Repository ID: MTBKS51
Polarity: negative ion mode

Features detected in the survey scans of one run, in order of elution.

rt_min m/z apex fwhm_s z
0.07 145.930 8.1e0 3 -
0.08 206.965 9.1e0 4 -
0.08 217.860 1.2e1 4 -
0.08 162.932 8.1e0 2 -
0.09 128.924 6.1e0 4 -
0.09 420.786 5.1e0 4 -
0.10 352.857 8.4e0 7 -
0.10 160.892 6.1e0 6 -
0.11 162.984 1.1e1 5 -
0.11 178.977 1.0e1 3 -
0.14 102.947 3.1e1 16 -
0.14 206.971 1.2e1 4 -
0.16 190.927 1.3e1 10 -
0.17 150.908 7.1e0 2 -
0.17 171.876 5.1e0 2 -
0.18 218.877 9.1e0 4 -
0.21 164.898 4.1e0 3 -
0.22 116.927 3.1e1 12 -
0.25 146.938 2.2e1 14 -
0.25 352.847 1.4e1 3 -
0.26 145.923 4.1e0 4 -
0.29 206.977 1.1e1 4 -
0.30 162.977 9.1e0 4 -
0.31 263.850 7.1e0 4 -
0.31 118.995 6.1e0 4 -
0.32 116.930 2.3e1 7 -
0.32 103.916 7.1e0 5 -
0.34 190.931 1.6e1 6 -
0.34 134.864 5.8e0 4 -
0.35 132.870 4.1e0 5 -
0.36 352.853 1.2e1 6 -
0.36 457.771 5.1e0 3 -
0.37 162.981 9.8e0 5 -
0.37 160.893 6.1e0 5 -
0.38 130.884 4.1e0 6 -
0.39 334.797 5.1e0 5 -
0.40 145.930 6.1e0 3 -
0.41 190.937 1.2e1 5 -
0.41 263.865 6.0e0 5 -
0.41 307.862 7.1e0 5 -
0.41 105.932 5.1e0 5 -
0.42 103.921 1.2e1 5 -
0.43 134.985 1.0e1 12 -
0.43 115.916 6.1e0 4 -
0.43 118.939 4.1e0 4 -
0.43 161.892 4.1e0 7 -
0.44 162.890 1.1e1 4 -
0.44 105.932 5.1e0 5 -
0.46 178.975 7.7e0 3 -
0.46 172.868 4.9e0 4 -
0.47 101.940 5.9e0 8 -
0.47 165.897 5.1e0 6 -
0.48 102.949 2.8e1 11 -
0.49 183.013 1.5e1 8 -
0.51 116.927 2.9e1 21 -
0.52 160.890 5.8e0 3 -
0.54 229.029 5.1e0 4 -
0.56 138.018 4.1e0 3 -
0.56 229.018 4.1e0 5 -
0.57 146.943 1.3e1 7 -
0.57 178.978 1.1e1 4 -
0.57 115.920 6.6e0 3 -
0.57 136.872 4.1e0 3 -
0.60 190.928 1.5e1 10 -
0.60 162.986 7.1e0 5 -
0.60 152.899 6.1e0 5 -
0.61 218.871 7.1e0 9 -
0.61 129.874 4.1e0 2 -
0.62 217.857 7.6e0 3 -
0.64 172.863 4.1e0 3 -
0.65 102.949 2.2e1 9 -
0.65 103.919 1.4e1 3 -
0.65 136.903 5.1e0 4 -
0.66 134.989 1.6e1 3 -
0.67 162.981 2.1e1 3 -
0.67 118.992 1.3e1 3 -
0.71 879.793 4.3e1 2 -
0.71 908.759 2.4e1 3 -
0.72 548.853 5.7e1 3 -
0.72 892.789 5.3e1 3 -
0.72 650.844 5.3e1 3 -
0.72 958.843 5.1e1 3 -
0.72 977.803 5.1e1 3 -
0.72 1089.796 4.9e1 3 -
0.72 891.778 4.9e1 3 -
0.72 1103.770 4.4e1 3 -
0.72 427.921 3.8e1 3 -
0.72 1118.755 3.8e1 3 -
0.72 545.850 2.2e1 3 -
0.72 1032.708 1.1e1 3 -
0.73 428.912 5.3e1 4 -
0.73 1233.737 3.8e1 3 -
0.73 420.886 3.7e1 3 -
0.73 1202.769 3.1e1 3 -
0.73 175.962 2.6e1 4 -
0.73 957.843 2.5e1 3 -
0.73 1332.721 2.3e1 3 -
0.73 549.850 1.8e1 3 -
0.74 960.834 4.8e1 3 -
0.74 118.966 2.4e1 4 -
0.74 1020.749 2.4e1 3 -
0.85 333.855 4.9e1 3 -
0.86 102.055 3.2e1 3 -
0.87 368.829 4.8e1 3 -
0.87 124.981 4.1e1 3 -
0.87 176.938 1.6e1 3 -
0.88 703.953 5.2e1 5 -
0.88 153.999 2.4e1 4 -
0.88 131.084 1.7e1 3 -
0.89 339.068 3.0e1 3 -
0.89 354.072 2.7e1 5 -
0.89 394.951 2.1e1 2 -
0.89 604.998 1.8e1 2 -
0.90 536.034 1.0e1 3 -
0.90 149.915 8.1e0 2 -
0.90 135.029 2.2e1 3 -
0.91 117.019 9.1e0 2 -
0.92 700.971 5.0e1 2 -
0.92 126.907 2.8e1 5 -
0.93 535.036 4.7e1 11 -
0.94 607.085 2.8e1 5 -
0.95 323.028 4.5e1 6 -
0.95 601.138 4.2e1 3 -
0.95 242.082 3.7e1 4 -
0.95 741.129 3.2e1 4 -
0.95 624.902 3.1e1 4 -
0.96 1077.111 5.3e1 3 -
0.96 777.047 4.7e1 3 -
0.96 990.003 4.0e1 5 -
0.96 980.056 3.0e1 2 -
0.96 633.144 2.7e1 2 -
0.96 522.972 4.7e1 3 -
0.96 992.989 4.2e1 5 -
0.96 910.976 4.1e1 4 -
0.98 650.869 3.4e1 7 -
0.98 165.906 3.4e1 4 -
0.98 103.921 1.9e1 4 -
0.98 149.917 1.5e1 3 -
1.00 142.998 2.3e1 4 -
1.01 333.053 2.9e1 5 -
1.01 648.893 2.6e1 5 -
1.01 821.768 2.0e1 3 -
1.01 662.851 2.6e1 5 -
1.01 384.772 2.4e1 5 -
1.01 618.962 1.6e1 5 -
1.01 406.757 1.4e1 4 -
1.02 259.013 3.3e1 5 -
1.03 700.800 3.4e1 6 -
1.03 380.039 2.9e1 3 -
1.03 700.982 2.7e1 4 -
1.03 492.991 2.4e1 4 -
1.04 168.893 1.5e1 4 -
1.05 896.728 1.2e1 4 -
1.05 377.871 6.1e0 5 -
1.06 247.847 5.5e1 5 -
1.06 512.960 4.4e1 4 -
1.06 286.805 3.7e1 9 -
1.07 383.766 2.3e1 3 -
1.07 230.846 1.5e1 7 -
1.07 132.869 1.5e1 4 -
1.07 138.888 9.1e0 3 -
1.07 786.795 8.4e0 4 -
1.07 794.033 2.8e1 5 -
1.07 134.868 1.8e1 7 -
1.08 116.929 2.6e1 4 -
1.08 548.021 1.9e1 6 -
1.08 775.038 1.9e1 6 -
1.10 112.986 1.3e1 4 -
1.10 535.651 7.1e0 4 -
1.11 642.932 7.1e0 4 -
1.12 168.888 2.0e1 4 -
1.12 270.842 1.3e1 4 -
1.13 129.013 7.6e0 4 -
1.14 342.103 7.4e0 4 -
1.14 146.039 6.3e0 4 -
1.15 323.885 1.7e1 3 -
1.17 209.893 7.7e0 3 -
1.18 644.196 4.1e0 3 -
1.18 173.008 1.2e1 5 -
1.19 261.074 7.1e0 8 -
1.21 175.025 5.5e1 6 -
1.21 200.949 8.9e0 5 -
1.21 132.870 8.1e0 2 -
1.21 471.785 5.1e0 4 -
1.23 479.952 1.3e1 5 -
1.23 142.996 3.0e1 8 -
1.23 341.107 1.9e1 8 -
1.23 112.988 1.2e1 7 -
1.23 644.177 1.2e1 6 -
1.24 254.078 3.4e1 6 -
1.24 288.064 1.7e1 5 -
1.25 143.042 1.9e1 3 -
1.29 247.851 1.9e1 4 -
1.29 230.845 1.0e1 6 -
1.29 122.895 9.9e0 5 -
1.29 267.901 9.0e0 4 -
1.29 572.914 2.0e1 4 -
1.29 693.870 6.1e0 3 -
1.30 781.228 3.5e1 4 -
1.30 610.854 1.6e1 3 -
1.30 474.928 1.4e1 4 -
1.30 183.014 1.4e1 7 -
1.30 167.890 1.1e1 4 -
1.32 145.012 8.9e0 13 -
1.32 141.869 5.2e0 4 -
1.33 643.169 3.3e1 11 -
1.33 160.010 1.6e1 5 -
1.33 102.944 6.0e0 4 -
1.34 346.046 4.8e1 3 -
1.34 273.086 1.1e1 5 -
1.34 554.953 5.1e0 4 -
1.34 566.056 2.1e1 6 -
1.34 617.955 9.3e0 5 -
1.35 152.900 1.9e1 5 -
1.35 295.891 7.1e0 4 -
1.37 167.021 2.7e1 5 -
1.39 617.942 7.3e0 4 -
1.39 161.892 5.1e0 7 -
1.40 441.979 1.0e1 4 -
1.40 682.100 4.1e0 6 -
1.40 171.042 6.1e0 4 -
1.43 765.054 1.2e1 5 -
1.43 602.987 4.1e0 2 -
1.44 330.034 4.5e1 5 -
1.44 719.996 1.1e1 4 -
1.44 787.040 9.1e0 4 -
1.44 229.022 6.1e0 5 -
1.44 699.069 6.1e0 5 -
1.45 315.001 3.9e1 4 -
1.45 116.926 2.9e1 18 -
1.45 689.059 2.5e1 7 -
1.45 443.983 9.1e0 4 -
1.45 281.015 8.1e0 3 -
1.45 401.956 7.1e0 4 -
1.45 135.057 2.0e1 6 -
1.45 144.047 1.4e1 5 -
1.45 425.997 8.1e0 4 -
1.46 360.993 5.4e1 6 -
1.46 362.002 3.6e1 3 -
1.46 255.083 2.1e1 5 -
1.46 145.060 1.1e1 4 -
1.46 102.949 9.9e0 8 -
1.46 431.939 8.1e0 3 -
1.46 636.133 7.1e0 4 -
1.47 338.065 4.5e1 4 1
1.47 669.077 4.0e1 6 -
1.47 177.035 2.5e1 5 -
1.47 153.067 1.2e1 6 -
1.47 665.063 6.9e0 6 -
1.47 697.062 6.1e0 6 -
1.48 637.121 5.4e1 6 -
1.48 705.029 4.8e1 7 1
1.48 325.996 2.2e1 6 -
1.48 377.032 1.6e1 4 -
1.48 670.059 1.2e1 5 -
1.48 494.907 1.0e1 5 -
1.48 790.001 4.1e0 2 -
1.49 160.006 5.0e1 8 -
1.49 328.055 3.8e1 6 -
1.49 232.955 1.4e1 6 -
1.49 816.931 1.2e1 4 -
1.49 199.068 6.1e0 4 -
1.50 179.044 5.8e1 8 -
1.50 230.951 3.6e1 6 -
1.50 167.036 6.1e0 4 -
1.50 156.889 5.1e0 5 -
1.51 847.140 1.9e1 5 -
1.51 433.960 7.2e0 5 -
1.52 341.108 1.2e1 6 -
1.53 761.014 1.0e1 6 -
1.54 716.032 9.6e0 3 -
1.54 151.896 6.4e0 4 -
1.54 690.918 6.1e0 4 -
1.55 578.009 1.3e1 7 -
1.56 913.280 8.2e0 3 -
1.57 173.876 5.9e0 4 -
1.59 102.946 1.2e1 2 -
1.59 103.917 1.0e1 4 -
1.60 565.039 3.4e1 4 -
1.61 152.898 2.6e1 12 -
1.61 162.894 7.1e0 2 -
1.62 358.029 2.5e1 4 -
1.62 229.017 7.1e0 4 -
1.62 104.928 6.1e0 12 -
1.62 116.931 2.9e1 3 -
1.62 103.920 1.0e1 4 -
1.63 122.888 5.8e0 6 -
1.64 111.008 6.1e0 5 -
1.65 422.037 1.2e1 8 -
1.65 146.935 8.1e0 4 -
1.65 145.932 5.8e0 5 -
1.65 132.861 4.1e0 5 -
1.66 102.948 1.3e1 4 -
1.66 151.897 5.1e0 5 -
1.67 565.045 3.1e1 5 -
1.67 272.090 6.1e0 2 -
1.67 168.895 5.1e0 5 -
1.68 134.865 1.0e1 5 -
1.70 358.027 4.1e1 6 -
1.71 376.041 4.0e1 6 -
1.71 183.967 1.5e1 4 -
1.71 306.066 6.5e0 3 -
1.72 115.002 1.0e1 4 -
1.73 183.015 1.4e1 9 -
1.74 617.964 6.8e0 5 -
1.77 102.053 5.1e0 2 -
1.77 114.944 4.1e0 3 -
1.78 306.071 1.5e1 4 -
1.78 103.922 1.5e1 6 -
1.78 102.946 1.3e1 6 -
1.78 631.168 2.5e1 4 -
1.81 382.015 1.1e1 4 -
1.84 429.035 2.1e1 3 1
1.84 1207.369 1.1e1 5 -
1.84 190.931 4.1e0 6 -
1.85 120.996 1.2e1 5 -
1.87 376.039 3.5e1 7 -
1.87 102.951 1.9e1 3 -
1.89 318.075 1.0e1 5 -
1.89 765.220 2.0e1 6 -
1.89 104.929 4.7e0 5 -
1.90 664.059 4.8e1 5 -
1.90 665.044 3.5e1 5 -
1.90 183.013 1.8e1 5 -
1.92 159.899 6.1e0 7 -
1.93 330.122 1.6e1 2 -
1.94 1241.391 5.3e1 3 -
1.95 100.040 6.1e0 4 -
1.98 130.087 2.0e1 3 -
1.98 103.921 1.2e1 3 -
1.98 100.932 5.1e0 4 -
1.99 764.221 2.9e1 4 -
2.00 450.061 5.4e1 5 -
2.00 102.946 1.3e1 6 -
2.00 462.037 1.1e1 5 -
2.00 115.922 8.1e0 7 -
2.00 162.983 4.4e0 4 -
2.00 137.008 4.8e1 96 -
2.00 183.015 1.3e1 3 -
2.00 162.895 1.0e1 3 -
2.00 173.873 7.9e0 4 -
2.03 1160.333 7.1e0 4 -
2.04 114.055 1.8e1 4 -
2.04 1313.866 1.0e1 4 -
2.04 178.053 7.1e0 4 -
2.05 133.050 1.2e1 3 -
2.06 161.045 3.3e1 13 -
2.07 1323.460 5.1e0 3 -
2.08 390.098 9.1e0 3 -
2.08 217.859 6.6e0 5 -
2.09 1079.315 2.9e1 4 1
2.09 665.068 9.1e0 7 -
2.10 1241.372 1.0e1 3 -
2.10 1233.847 6.1e0 3 -
2.11 1232.366 1.8e1 3 -
2.11 103.918 1.2e1 11 -
2.11 162.892 8.1e0 5 -
2.11 173.868 8.1e0 4 -
2.12 1385.426 1.8e1 10 -
2.12 183.017 1.5e1 7 -
2.12 100.936 6.1e0 4 -
2.13 1232.386 1.5e1 3 2
2.13 113.022 8.8e0 5 -
2.14 116.926 3.0e1 35 -
2.14 103.923 1.0e1 8 -
2.15 620.015 8.7e0 3 -
2.15 160.894 7.6e0 4 -
2.16 685.172 1.3e1 4 -
2.16 1692.520 1.1e1 5 -
2.16 1080.298 6.1e0 5 -
2.17 207.932 5.1e0 4 -
2.19 134.995 5.1e0 4 -
2.20 152.898 1.1e1 5 -
2.21 309.113 6.1e0 4 -
2.22 521.178 2.3e1 2 -
2.22 303.069 2.5e1 3 -
2.22 664.126 7.1e0 5 -
2.23 146.937 1.0e1 5 -
2.26 611.137 2.4e1 5 -
2.27 132.862 6.1e0 5 -
2.27 183.012 1.5e1 10 -
2.27 160.894 6.6e0 3 -
2.30 372.043 5.2e1 4 -
2.30 102.950 1.9e1 2 -
2.31 309.113 2.8e1 3 -
2.32 659.242 1.5e1 4 -
2.32 560.070 1.1e1 4 -
2.33 518.093 1.1e1 3 -
2.33 587.044 8.7e0 3 -
2.33 113.024 7.6e0 14 -
2.33 620.005 8.1e0 6 -
2.33 100.932 6.6e0 6 -
2.34 284.124 2.1e1 3 -
2.35 161.044 1.3e1 4 -
2.35 162.890 9.1e0 3 -
2.35 103.921 6.3e0 4 -
2.38 102.947 1.8e1 7 -
2.38 611.155 1.4e1 4 -
2.38 376.034 1.2e1 4 -
2.39 206.976 1.2e1 4 -
